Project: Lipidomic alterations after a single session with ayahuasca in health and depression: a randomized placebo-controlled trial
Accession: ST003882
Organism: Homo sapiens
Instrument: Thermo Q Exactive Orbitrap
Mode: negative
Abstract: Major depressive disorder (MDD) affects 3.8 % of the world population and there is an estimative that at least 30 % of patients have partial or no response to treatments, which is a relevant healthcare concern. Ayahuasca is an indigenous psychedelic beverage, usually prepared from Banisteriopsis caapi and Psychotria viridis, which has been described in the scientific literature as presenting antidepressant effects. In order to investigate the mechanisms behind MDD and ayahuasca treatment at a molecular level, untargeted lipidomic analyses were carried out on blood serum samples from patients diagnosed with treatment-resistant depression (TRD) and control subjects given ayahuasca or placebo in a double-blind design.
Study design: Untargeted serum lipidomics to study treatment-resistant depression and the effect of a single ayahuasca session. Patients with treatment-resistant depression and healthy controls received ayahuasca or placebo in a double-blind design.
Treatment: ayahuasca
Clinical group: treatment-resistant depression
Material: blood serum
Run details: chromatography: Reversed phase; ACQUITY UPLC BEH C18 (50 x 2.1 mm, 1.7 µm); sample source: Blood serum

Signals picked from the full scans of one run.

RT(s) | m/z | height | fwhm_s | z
585 | 579.5352 | 1.6e5 | 7 | -
585 | 659.5494 | 1.4e5 | 12 | -
585 | 361.0121 | 1.3e5 | 9 | -
585 | 327.1451 | 1.3e5 | 8 | -
585 | 715.2854 | 1.2e5 | 10 | -
585 | 204.0264 | 1.1e5 | 7 | -
586 | 313.9310 | 3.7e5 | 37 | -
586 | 235.9536 | 2.9e5 | 44 | -
586 | 459.2599 | 2.1e5 | 7 | -
586 | 396.9831 | 1.8e5 | 52 | -
586 | 421.2996 | 1.5e5 | 7 | -
586 | 301.1293 | 1.2e5 | 4 | -
586 | 221.9994 | 1.1e5 | 9 | -
586 | 285.1347 | 1.1e5 | 6 | -
586 | 275.0265 | 9.9e4 | 5 | -
586 | 623.5618 | 9.6e4 | 6 | -
587 | 137.0274 | 5.1e5 | 10 | -
587 | 132.8678 | 2.5e5 | 53 | -
587 | 183.0047 | 1.5e5 | 10 | -
587 | 299.1865 | 1.0e5 | 5 | -
587 | 228.0454 | 2.9e5 | 90 | -
587 | 255.1238 | 1.2e5 | 12 | -
587 | 341.2331 | 8.4e4 | 6 | -
588 | 101.0608 | 1.6e5 | 16 | -
589 | 173.1183 | 1.3e5 | 10 | -
589 | 448.9969 | 1.2e5 | 11 | -
589 | 280.9742 | 1.9e5 | 15 | -
589 | 256.9458 | 1.8e5 | 27 | -
589 | 734.5539 | 1.3e5 | 6 | -
589 | 241.1808 | 1.3e5 | 14 | -
590 | 301.1656 | 1.7e5 | 17 | -
590 | 817.6440 | 1.5e5 | 12 | -
590 | 545.0151 | 1.4e5 | 22 | -
591 | 550.5288 | 2.4e5 | 30 | -
591 | 264.9463 | 1.9e5 | 12 | -
591 | 375.2026 | 1.4e5 | 21 | -
591 | 270.2520 | 1.3e5 | 8 | -
591 | 345.1553 | 1.3e5 | 9 | -
591 | 484.2649 | 1.2e5 | 6 | -
591 | 532.9821 | 1.1e5 | 6 | -
591 | 229.0447 | 9.2e4 | 6 | -
592 | 733.5490 | 4.4e5 | 15 | -
592 | 252.9787 | 1.9e5 | 9 | -
592 | 234.1579 | 1.5e5 | 31 | -
592 | 229.1445 | 1.4e5 | 19 | -
592 | 371.2074 | 1.3e5 | 19 | -
592 | 223.0279 | 1.1e5 | 6 | -
592 | 353.3426 | 3.4e5 | 41 | -
592 | 465.3516 | 1.3e5 | 12 | -
593 | 403.1969 | 1.7e5 | 20 | -
593 | 125.0971 | 1.5e5 | 10 | -
593 | 623.5620 | 1.3e5 | 4 | -
593 | 173.0454 | 1.2e5 | 8 | -
593 | 542.2982 | 1.2e5 | 5 | -
593 | 282.2522 | 1.2e5 | 5 | -
594 | 688.3107 | 1.2e5 | 9 | -
594 | 392.9053 | 1.2e5 | 7 | -
594 | 127.0400 | 1.1e5 | 5 | -
594 | 248.0800 | 2.1e5 | 9 | -
594 | 431.2284 | 1.9e5 | 10 | -
594 | 346.8785 | 1.2e5 | 4 | -
595 | 268.9015 | 1.5e5 | 24 | -
596 | 603.3064 | 2.0e5 | 27 | -
596 | 301.0107 | 1.3e5 | 12 | -
596 | 209.0043 | 1.3e5 | 7 | -
597 | 141.0238 | 2.5e5 | 10 | -
597 | 199.1339 | 1.6e5 | 25 | -
597 | 194.9888 | 1.2e5 | 7 | -
597 | 467.2862 | 2.4e5 | 22 | -
597 | 558.3018 | 1.6e5 | 11 | -
598 | 664.3805 | 2.3e5 | 12 | -
598 | 197.9631 | 2.2e5 | 36 | -
598 | 681.3024 | 2.0e5 | 21 | -
598 | 659.3697 | 1.8e5 | 4 | -
598 | 839.5737 | 1.7e5 | 5 | -
598 | 341.2332 | 1.6e5 | 5 | -
598 | 215.1289 | 1.5e5 | 10 | -
598 | 711.3044 | 1.4e5 | 7 | -
598 | 816.5753 | 1.4e5 | 10 | -
598 | 224.0232 | 1.1e5 | 6 | -
599 | 495.3394 | 3.3e5 | 20 | -
599 | 328.9590 | 2.5e5 | 12 | -
599 | 379.2521 | 2.1e5 | 36 | -
599 | 351.2208 | 1.7e5 | 10 | -
599 | 713.2981 | 1.5e5 | 6 | -
599 | 141.0617 | 1.3e5 | 9 | -
599 | 169.0169 | 1.3e5 | 9 | -
599 | 314.9156 | 1.1e5 | 5 | -
600 | 686.5693 | 3.0e5 | 15 | -
600 | 653.5838 | 2.6e5 | 8 | -
600 | 619.5671 | 1.9e5 | 17 | -
600 | 162.0196 | 1.4e5 | 6 | -
600 | 415.1971 | 1.1e5 | 6 | -
600 | 562.2887 | 2.0e5 | 32 | -
601 | 146.0247 | 1.8e5 | 54 | -
601 | 396.9831 | 1.7e5 | 9 | -
601 | 473.2819 | 1.5e5 | 5 | -
601 | 227.1291 | 1.5e5 | 23 | -
601 | 241.1809 | 1.4e5 | 4 | -
601 | 173.0819 | 1.4e5 | 12 | -
601 | 183.0048 | 1.3e5 | 4 | -
601 | 301.9806 | 1.1e5 | 8 | -
602 | 200.1737 | 1.8e5 | 10 | -
602 | 294.1794 | 1.2e5 | 6 | -
602 | 445.2582 | 1.7e5 | 4 | -
602 | 153.0919 | 1.2e5 | 7 | -
603 | 762.5988 | 1.7e5 | 5 | -
603 | 125.0972 | 1.4e5 | 6 | -
604 | 141.0921 | 1.8e5 | 6 | -
604 | 148.9701 | 1.4e5 | 9 | -
604 | 122.0329 | 1.1e5 | 5 | -
604 | 387.3298 | 1.7e5 | 6 | -
605 | 354.0138 | 2.1e5 | 17 | -
605 | 412.9504 | 2.1e5 | 14 | -
605 | 126.9050 | 1.9e5 | 62 | -
605 | 101.0608 | 1.7e5 | 21 | -
605 | 180.0666 | 1.7e5 | 34 | -
606 | 389.1817 | 1.9e5 | 27 | -
607 | 141.0111 | 3.2e5 | 40 | -
607 | 512.3287 | 2.9e5 | 11 | -
607 | 621.5822 | 2.7e5 | 20 | -
607 | 257.1396 | 2.5e5 | 38 | -
607 | 375.2027 | 2.4e5 | 16 | -
607 | 393.1709 | 2.1e5 | 25 | -
607 | 421.2997 | 2.0e5 | 4 | -
607 | 113.0609 | 1.8e5 | 9 | -
607 | 140.9724 | 1.5e5 | 30 | -
607 | 471.2811 | 3.5e5 | 9 | -
607 | 319.0338 | 2.8e5 | 22 | -
607 | 299.1498 | 2.3e5 | 14 | -
607 | 538.3061 | 2.0e5 | 10 | -
607 | 411.3480 | 1.9e5 | 10 | -
607 | 245.1031 | 1.9e5 | 10 | -
607 | 689.3085 | 1.9e5 | 9 | -
607 | 255.1239 | 1.7e5 | 7 | -
607 | 343.1760 | 1.6e5 | 10 | -
607 | 305.1606 | 1.6e5 | 6 | -
607 | 243.1599 | 1.6e5 | 11 | -
607 | 345.2282 | 1.3e5 | 7 | -
607 | 275.1503 | 1.2e5 | 14 | -
608 | 447.3335 | 5.5e5 | 20 | -
608 | 449.0980 | 3.1e5 | 24 | -
608 | 253.2173 | 2.3e5 | 78 | -
608 | 677.6084 | 2.0e5 | 17 | -
608 | 217.1081 | 1.6e5 | 16 | -
608 | 445.2435 | 1.6e5 | 39 | -
609 | 301.1659 | 3.2e5 | 14 | -
609 | 419.2654 | 2.0e5 | 3 | -
609 | 299.1864 | 1.8e5 | 7 | -
609 | 820.3139 | 1.8e5 | 9 | -
609 | 646.3302 | 1.8e5 | 7 | -
609 | 126.9871 | 1.3e5 | 8 | -
610 | 389.0766 | 4.0e5 | 85 | -
610 | 828.2822 | 3.7e5 | 9 | 1
610 | 473.2813 | 2.7e5 | 16 | -
610 | 665.5827 | 2.6e5 | 13 | -
610 | 285.2072 | 2.6e5 | 19 | -
610 | 357.1919 | 2.6e5 | 24 | -
610 | 403.1972 | 2.0e5 | 6 | -
610 | 854.5927 | 1.7e5 | 3 | -
610 | 257.1032 | 1.7e5 | 6 | -
610 | 409.4050 | 4.2e5 | 31 | -
610 | 922.5794 | 3.2e5 | 12 | -
610 | 698.3287 | 2.9e5 | 20 | -
610 | 431.0300 | 2.9e5 | 22 | -
610 | 766.3434 | 2.2e5 | 12 | -
610 | 112.9823 | 2.0e5 | 7 | -
610 | 168.0197 | 2.0e5 | 24 | -
610 | 461.2400 | 1.7e5 | 8 | -
611 | 644.3570 | 2.4e5 | 15 | -
611 | 227.1654 | 2.2e5 | 31 | -
612 | 561.3260 | 5.4e5 | 14 | -
612 | 380.0328 | 4.7e5 | 34 | -
612 | 137.0273 | 4.3e5 | 4 | -
612 | 837.3266 | 2.2e5 | 9 | -
612 | 465.5753 | 1.5e5 | 22 | -
612 | 368.3615 | 2.6e5 | 8 | -
612 | 283.1916 | 2.2e5 | 27 | -
613 | 268.9015 | 2.5e5 | 14 | -
613 | 183.0330 | 2.3e5 | 44 | -
613 | 537.6772 | 1.7e5 | 8 | -
613 | 300.9122 | 1.7e5 | 6 | -
614 | 169.9288 | 3.5e5 | 14 | -
614 | 495.3375 | 3.0e5 | 13 | -
614 | 329.1606 | 2.7e5 | 31 | -
614 | 734.5682 | 2.1e5 | 14 | -
615 | 377.0038 | 2.3e5 | 24 | -
615 | 141.0533 | 1.9e5 | 8 | -
615 | 209.9343 | 1.7e5 | 13 | -
615 | 825.3086 | 1.6e5 | 5 | -
615 | 651.2475 | 1.4e5 | 7 | -
616 | 217.0139 | 4.2e5 | 9 | -
616 | 690.5606 | 2.2e5 | 9 | -
616 | 259.1554 | 2.0e5 | 9 | -
616 | 211.1339 | 2.0e5 | 10 | -
616 | 300.2628 | 2.0e5 | 5 | -
616 | 371.2077 | 1.6e5 | 7 | -
617 | 213.0257 | 3.9e5 | 98 | -
617 | 866.5916 | 2.8e5 | 24 | -
617 | 209.0043 | 2.5e5 | 17 | -
617 | 216.0044 | 2.5e5 | 17 | -
617 | 725.2838 | 2.5e5 | 5 | -
617 | 521.2786 | 1.7e5 | 6 | -
618 | 216.9931 | 4.7e5 | 85 | -
618 | 496.8905 | 3.7e5 | 15 | -
618 | 144.1111 | 2.6e5 | 7 | -
618 | 567.3786 | 2.2e5 | 12 | -
619 | 531.2846 | 3.0e5 | 23 | -
619 | 435.8605 | 1.9e5 | 5 | -
619 | 371.1706 | 1.9e5 | 14 | -
619 | 141.0616 | 1.9e5 | 19 | -
619 | 330.9473 | 1.9e5 | 8 | -
619 | 675.3488 | 1.8e5 | 4 | -
619 | 297.2801 | 3.5e5 | 10 | -
619 | 215.0101 | 1.7e5 | 19 | -
620 | 415.2337 | 2.7e5 | 19 | -
620 | 677.2902 | 2.3e5 | 9 | -
620 | 287.9115 | 2.0e5 | 16 | -
621 | 313.9311 | 3.1e5 | 16 | -
621 | 174.9924 | 2.3e5 | 8 | -
621 | 124.8472 | 1.7e5 | 16 | -
622 | 537.3040 | 5.2e5 | 6 | -
622 | 141.0109 | 3.6e5 | 6 | -
622 | 487.2903 | 3.0e5 | 12 | -
622 | 453.3950 | 1.7e5 | 6 | -
622 | 350.9479 | 1.7e5 | 5 | -
622 | 686.5690 | 4.0e5 | 17 | -
622 | 777.6171 | 3.9e5 | 13 | -
622 | 769.3165 | 3.8e5 | 27 | -
622 | 300.0806 | 2.9e5 | 28 | -
622 | 468.8366 | 2.4e5 | 5 | -
622 | 343.1762 | 1.7e5 | 6 | -
623 | 537.3899 | 4.8e5 | 26 | -
623 | 312.8991 | 3.5e5 | 29 | -
623 | 375.2938 | 3.5e5 | 23 | -
623 | 630.3420 | 3.3e5 | 29 | -
623 | 298.1566 | 2.8e5 | 33 | -
623 | 430.8357 | 2.7e5 | 4 | -
623 | 234.9759 | 2.6e5 | 7 | -
623 | 187.0976 | 2.4e5 | 9 | -
623 | 316.9243 | 2.2e5 | 6 | -
623 | 229.1079 | 2.0e5 | 7 | -
624 | 490.8189 | 3.1e5 | 14 | -
624 | 300.9123 | 2.5e5 | 9 | -
624 | 253.2173 | 2.5e5 | 11 | -
624 | 332.8840 | 2.2e5 | 14 | -
624 | 550.8400 | 3.6e5 | 36 | -
624 | 364.8891 | 2.6e5 | 20 | -
624 | 650.7998 | 1.9e5 | 6 | -
625 | 474.8539 | 4.9e5 | 40 | -
625 | 141.0224 | 3.9e5 | 6 | -
625 | 512.8556 | 3.5e5 | 13 | -
625 | 201.0770 | 2.4e5 | 31 | -
625 | 269.0131 | 2.2e5 | 10 | -
625 | 327.2540 | 2.1e5 | 11 | -
625 | 465.5747 | 1.9e5 | 10 | -
626 | 563.2768 | 3.1e5 | 6 | -
626 | 437.0256 | 3.0e5 | 24 | -
626 | 199.0976 | 2.9e5 | 85 | -
626 | 401.2183 | 2.8e5 | 26 | -
626 | 440.9497 | 2.2e5 | 6 | -
627 | 765.3408 | 4.8e5 | 12 | 1
627 | 643.3557 | 4.2e5 | 31 | 1
627 | 695.6305 | 3.6e5 | 4 | -
627 | 350.8501 | 3.0e5 | 15 | -
627 | 770.3151 | 2.7e5 | 6 | -
627 | 602.3103 | 2.7e5 | 11 | -
627 | 376.8913 | 2.6e5 | 17 | -
627 | 156.9984 | 2.4e5 | 9 | -
627 | 237.9927 | 5.1e5 | 45 | -
627 | 711.3426 | 4.2e5 | 18 | -
627 | 522.2391 | 3.0e5 | 6 | -
627 | 331.1401 | 2.8e5 | 29 | -
627 | 112.9823 | 2.6e5 | 8 | -
627 | 331.1762 | 2.5e5 | 12 | -
628 | 535.3860 | 5.1e5 | 32 | -
628 | 676.2924 | 4.5e5 | 41 | -
628 | 510.9185 | 4.1e5 | 40 | -
628 | 203.9908 | 3.2e5 | 19 | -
628 | 228.0454 | 2.9e5 | 4 | -
628 | 617.2677 | 2.8e5 | 8 | -
628 | 268.9016 | 2.7e5 | 9 | -
628 | 855.5932 | 2.6e5 | 11 | -
629 | 635.3249 | 5.1e5 | 13 | -
629 | 360.9768 | 5.0e5 | 43 | -
629 | 603.2516 | 4.8e5 | 23 | -
629 | 256.9460 | 4.4e5 | 49 | -
629 | 478.9857 | 3.6e5 | 33 | -
629 | 465.3354 | 3.4e5 | 11 | -
629 | 353.9296 | 3.3e5 | 38 | -
629 | 828.2826 | 2.9e5 | 13 | -
629 | 203.0296 | 2.3e5 | 34 | -
629 | 537.0165 | 2.1e5 | 8 | -
629 | 155.9469 | 5.3e5 | 45 | -
629 | 453.2980 | 4.0e5 | 7 | -
629 | 354.9256 | 3.9e5 | 12 | -
629 | 294.8885 | 3.8e5 | 34 | -
629 | 156.9441 | 3.5e5 | 48 | -
629 | 228.2049 | 3.0e5 | 8 | -
629 | 156.0014 | 2.9e5 | 33 | -
629 | 483.0019 | 2.6e5 | 7 | -
630 | 543.2300 | 5.4e5 | 30 | -
630 | 141.0225 | 5.2e5 | 22 | -
630 | 616.2711 | 4.9e5 | 25 | -
630 | 621.2076 | 4.6e5 | 20 | -
630 | 416.9758 | 3.9e5 | 45 | -
630 | 334.9930 | 3.3e5 | 11 | -
630 | 759.5656 | 3.3e5 | 20 | -
630 | 259.1552 | 2.9e5 | 6 | -
631 | 412.9505 | 4.9e5 | 41 | -
631 | 445.2582 | 4.0e5 | 11 | -
631 | 547.2609 | 3.6e5 | 16 | -
631 | 926.6322 | 3.4e5 | 7 | -
631 | 332.8838 | 3.1e5 | 8 | -
631 | 820.3144 | 3.1e5 | 6 | -
631 | 603.3245 | 2.8e5 | 11 | -
631 | 585.2774 | 2.7e5 | 10 | -
631 | 140.9724 | 2.7e5 | 38 | -
631 | 316.9245 | 2.6e5 | 6 | -
631 | 364.8891 | 2.3e5 | 3 | -
631 | 124.8493 | 2.3e5 | 8 | -
631 | 465.3518 | 2.2e5 | 8 | -
631 | 675.3478 | 2.1e5 | 9 | -
632 | 733.5663 | 4.9e5 | 14 | 1
632 | 196.9943 | 4.3e5 | 48 | -
632 | 572.8767 | 4.0e5 | 39 | -
632 | 350.8502 | 4.0e5 | 27 | -
632 | 592.9214 | 3.9e5 | 19 | -
632 | 245.1031 | 3.7e5 | 18 | -
632 | 323.2206 | 3.4e5 | 6 | -
632 | 538.3061 | 3.4e5 | 10 | -
632 | 925.6307 | 3.1e5 | 8 | -
632 | 717.3386 | 2.9e5 | 10 | -
632 | 255.9605 | 2.3e5 | 7 | -
632 | 712.3450 | 2.3e5 | 4 | -
632 | 413.2206 | 1.9e5 | 6 | -
632 | 390.9140 | 5.5e5 | 37 | -
632 | 291.0077 | 4.5e5 | 33 | -
632 | 531.2844 | 4.2e5 | 42 | -
632 | 572.8229 | 4.0e5 | 12 | -
632 | 304.9643 | 3.1e5 | 34 | -
632 | 318.0369 | 3.1e5 | 8 | -
632 | 469.3116 | 2.9e5 | 5 | -
632 | 418.9548 | 2.7e5 | 15 | -
632 | 440.9502 | 2.3e5 | 8 | -
632 | 209.9341 | 2.3e5 | 13 | -
632 | 124.8478 | 2.2e5 | 18 | -
632 | 510.3550 | 1.9e5 | 3 | -
633 | 869.6103 | 4.3e5 | 23 | -
633 | 563.2794 | 3.4e5 | 6 | -
633 | 314.9807 | 3.2e5 | 37 | -
633 | 751.3059 | 3.0e5 | 11 | -
633 | 500.9168 | 2.9e5 | 7 | -
633 | 397.9311 | 2.8e5 | 11 | -
633 | 437.2765 | 2.8e5 | 16 | -
633 | 183.0330 | 2.8e5 | 23 | -
634 | 255.9490 | 5.0e5 | 29 | -
634 | 396.9829 | 4.0e5 | 40 | -
634 | 561.4522 | 3.7e5 | 7 | -
634 | 350.9479 | 3.4e5 | 18 | -
634 | 314.9156 | 3.3e5 | 40 | -
634 | 362.9821 | 3.1e5 | 7 | -
634 | 271.1189 | 2.8e5 | 38 | -
634 | 402.9988 | 2.6e5 | 6 | -
634 | 313.9310 | 2.5e5 | 9 | -
634 | 516.9353 | 5.1e5 | 45 | -
634 | 495.3362 | 3.3e5 | 13 | -
634 | 597.2175 | 3.0e5 | 18 | -
634 | 360.0166 | 2.7e5 | 24 | -
635 | 121.9440 | 4.9e5 | 16 | -
635 | 707.6560 | 4.3e5 | 12 | -
635 | 556.8575 | 3.7e5 | 24 | -
635 | 116.9286 | 3.3e5 | 10 | -
635 | 113.0609 | 2.7e5 | 8 | -
635 | 330.9471 | 2.7e5 | 8 | -
635 | 475.2548 | 2.5e5 | 9 | -
635 | 217.0882 | 2.5e5 | 57 | -
635 | 753.3420 | 1.9e5 | 4 | -
636 | 428.9152 | 4.9e5 | 37 | -
636 | 621.4740 | 4.7e5 | 6 | -
636 | 315.9275 | 4.6e5 | 35 | -
636 | 216.0044 | 2.6e5 | 15 | -
636 | 713.3012 | 4.5e5 | 21 | -
636 | 375.8944 | 4.1e5 | 31 | -
636 | 661.5261 | 3.8e5 | 55 | 1
636 | 372.8864 | 3.6e5 | 36 | -
636 | 766.2877 | 3.4e5 | 11 | -
636 | 389.1818 | 3.1e5 | 18 | -
636 | 259.1190 | 2.4e5 | 7 | -
637 | 311.9017 | 5.2e5 | 42 | -
637 | 472.9169 | 4.5e5 | 28 | -
637 | 750.3043 | 4.5e5 | 24 | -
637 | 336.9520 | 4.4e5 | 40 | -
637 | 545.4576 | 4.3e5 | 6 | -
637 | 442.9800 | 3.5e5 | 29 | -
637 | 491.2456 | 3.5e5 | 35 | -
637 | 252.9788 | 3.5e5 | 40 | -
637 | 209.0044 | 3.5e5 | 24 | -
637 | 417.3227 | 3.0e5 | 8 | -
637 | 547.2613 | 2.7e5 | 3 | -
